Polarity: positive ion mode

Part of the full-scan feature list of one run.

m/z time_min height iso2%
139.995 9.44 1.3e1 -
142.983 9.44 8.1e0 -
102.094 9.45 7.1e0 -
130.972 9.47 8.5e1 -
141.963 9.47 7.0e1 -
125.967 9.47 5.1e0 -
176.971 9.48 9.1e0 -
100.511 9.49 2.5e1 -
128.958 9.52 3.6e1 -
156.980 9.52 2.5e1 -
149.950 9.53 1.1e1 -
140.995 9.53 9.5e0 -
159.967 9.54 2.4e1 -
154.988 9.55 2.5e1 -
141.966 9.56 6.3e1 -
100.512 9.56 3.1e1 -
112.522 9.56 1.6e1 -
101.077 9.56 1.2e1 -
125.964 9.56 4.7e0 -
156.964 9.57 1.5e1 -
144.987 9.58 1.2e1 -
100.020 9.58 6.1e0 -
101.517 9.61 5.1e0 -
130.970 9.62 7.1e1 -
113.967 9.62 3.1e1 -
156.971 9.63 1.7e1 -
101.064 9.63 1.4e1 -
102.010 9.63 8.1e0 -
114.971 9.64 1.2e1 -
171.992 9.65 1.9e1 -
111.981 9.65 1.3e1 -
275.889 9.65 1.0e1 -
100.012 9.65 9.8e0 -
159.974 9.66 2.5e1 -
256.903 9.67 9.2e0 -
113.020 9.69 2.7e1 -
101.510 9.69 9.1e0 -
130.974 9.70 7.9e1 -
182.980 9.70 3.5e1 -
128.960 9.72 3.2e1 -
142.993 9.73 1.5e1 -
208.948 9.74 7.1e0 -
111.535 9.76 1.4e1 -
111.880 9.76 3.0e0 -
172.980 9.78 1.6e1 -
102.036 9.78 1.1e1 -
112.522 9.79 2.5e1 -
160.984 9.81 9.7e0 -
111.526 9.82 2.6e1 -
130.973 9.84 7.4e1 -
119.058 9.85 6.1e0 -
126.961 9.85 5.5e0 -
113.024 9.87 1.8e1 -
139.993 9.87 1.7e1 -
129.050 9.87 8.9e0 -
171.997 9.88 2.3e1 -
131.978 9.88 3.0e0 -
110.022 9.89 6.9e1 -
143.962 9.89 2.6e1 -
111.521 9.89 2.3e1 -
115.971 9.89 8.1e0 -
102.094 9.89 6.1e0 -
223.992 9.91 1.4e1 -
282.915 9.91 1.0e1 -
202.957 9.91 8.1e0 -
166.998 9.92 5.1e0 -
114.013 9.93 5.6e0 -
142.961 9.94 9.0e0 -
144.995 9.94 6.1e0 -
113.018 9.94 1.5e1 -
112.523 9.95 1.8e1 -
153.977 9.95 1.2e1 -
147.052 9.95 7.0e0 -
100.505 9.96 2.4e1 -
145.937 9.96 1.2e1 -
100.524 9.96 1.1e1 -
130.024 9.96 1.0e1 -
115.960 9.96 9.1e0 -
128.950 9.97 3.5e1 -
113.967 9.98 4.5e1 -
125.997 9.98 5.1e0 -
182.989 9.99 4.0e1 -
101.503 9.99 4.1e0 -
141.965 10.00 6.7e1 -
110.522 10.00 1.1e1 -
169.973 10.00 9.2e0 -
144.980 10.00 7.1e0 -
126.983 10.01 3.0e0 -
100.022 10.03 8.6e0 -
112.973 10.03 8.2e0 -
154.999 10.04 1.5e1 -
102.025 10.05 1.2e1 -
129.040 10.05 1.2e1 -
254.919 10.05 6.0e0 -
100.511 10.05 3.2e1 -
139.990 10.05 2.1e1 -
101.077 10.05 1.1e1 -
169.982 10.08 1.3e1 -
275.890 10.09 1.3e1 -
147.979 10.09 9.1e0 -
128.958 10.11 3.7e1 -
130.006 10.11 1.9e1 -
110.519 10.11 1.1e1 -
184.991 10.13 5.4e1 -
145.926 10.14 5.3e0 -
301.923 10.14 3.0e0 -
313.887 10.15 4.1e0 -
114.973 10.16 6.1e0 -
100.510 10.16 3.4e1 -
201.029 10.16 9.5e0 -
110.021 10.18 6.5e1 -
139.957 10.19 5.1e0 -
109.016 10.20 8.1e0 -
130.974 10.21 7.1e1 -
158.012 10.21 3.4e1 -
129.057 10.21 9.8e0 -
112.519 10.23 1.7e1 -
112.523 10.27 2.0e1 -
182.994 10.30 3.7e1 -
102.027 10.32 9.0e0 -
127.975 10.32 5.1e0 -
112.968 10.32 1.1e1 -
141.967 10.34 6.9e1 -
112.519 10.34 2.7e1 -
101.007 10.35 7.1e0 -
183.995 10.36 8.1e0 -
113.969 10.38 3.4e1 -
139.995 10.38 2.0e1 -
126.978 10.38 6.1e0 -
331.936 10.38 3.0e0 -
130.972 10.41 6.9e1 -
158.012 10.42 2.5e1 -
145.956 10.42 1.9e1 -
109.026 10.42 9.1e0 -
730.321 10.44 1.1e1 -
110.022 10.45 6.5e1 -
117.942 10.46 6.1e0 -
699.363 10.47 4.8e1 -
112.965 10.47 6.6e0 -
141.967 10.48 6.6e1 -
184.990 10.48 5.3e1 -
131.973 10.48 9.1e0 -
115.969 10.49 1.4e1 -
101.505 10.49 4.1e0 -
184.993 10.49 6.4e1 -
113.019 10.49 3.2e1 -
143.960 10.49 2.6e1 -
111.525 10.50 3.8e1 -
112.517 10.50 1.6e1 -
130.970 10.51 6.4e1 -
176.966 10.51 5.2e0 -
147.973 10.52 1.0e1 -
172.974 10.53 1.7e1 -
112.978 10.53 6.2e0 -
241.892 10.54 3.1e1 -
244.884 10.54 3.0e0 -
186.967 10.54 8.8e1 -
476.259 10.54 1.8e1 -
145.960 10.55 1.3e1 -
155.000 10.56 2.4e1 -
171.996 10.56 1.9e1 -
113.965 10.57 3.5e1 -
128.951 10.57 2.0e1 -
115.962 10.58 7.5e0 -
102.091 10.58 6.1e0 -
130.007 10.59 1.1e1 -
113.967 10.61 3.0e1 -
223.993 10.63 1.4e1 -
172.022 10.63 5.1e0 -
144.982 10.64 1.0e1 -
308.891 10.65 5.1e0 -
518.334 10.67 3.9e1 -
241.891 10.68 3.2e1 -
199.981 10.71 7.1e0 -
144.986 10.71 1.2e1 -
111.525 10.72 4.6e1 -
520.289 10.72 1.4e1 -
112.525 10.74 2.7e1 -
128.949 10.74 1.8e1 -
102.521 10.74 4.0e0 -
184.989 10.75 6.8e1 -
102.106 10.75 3.0e0 -
100.511 10.76 3.8e1 -
147.050 10.76 7.1e0 -
143.959 10.76 3.0e1 -
115.964 10.76 9.3e0 -
130.972 10.77 5.2e1 -
730.260 10.77 1.0e1 -
112.962 10.77 8.1e0 -
101.075 10.78 1.9e1 -
304.898 10.78 6.1e0 -
145.955 10.80 2.1e1 -
284.905 10.80 8.1e0 -
172.980 10.82 1.4e1 -
154.989 10.83 2.3e1 -
201.008 10.83 1.3e1 -
139.030 10.83 1.2e1 -
141.966 10.85 7.1e1 -
156.985 10.85 1.8e1 -
236.941 10.85 1.1e1 -
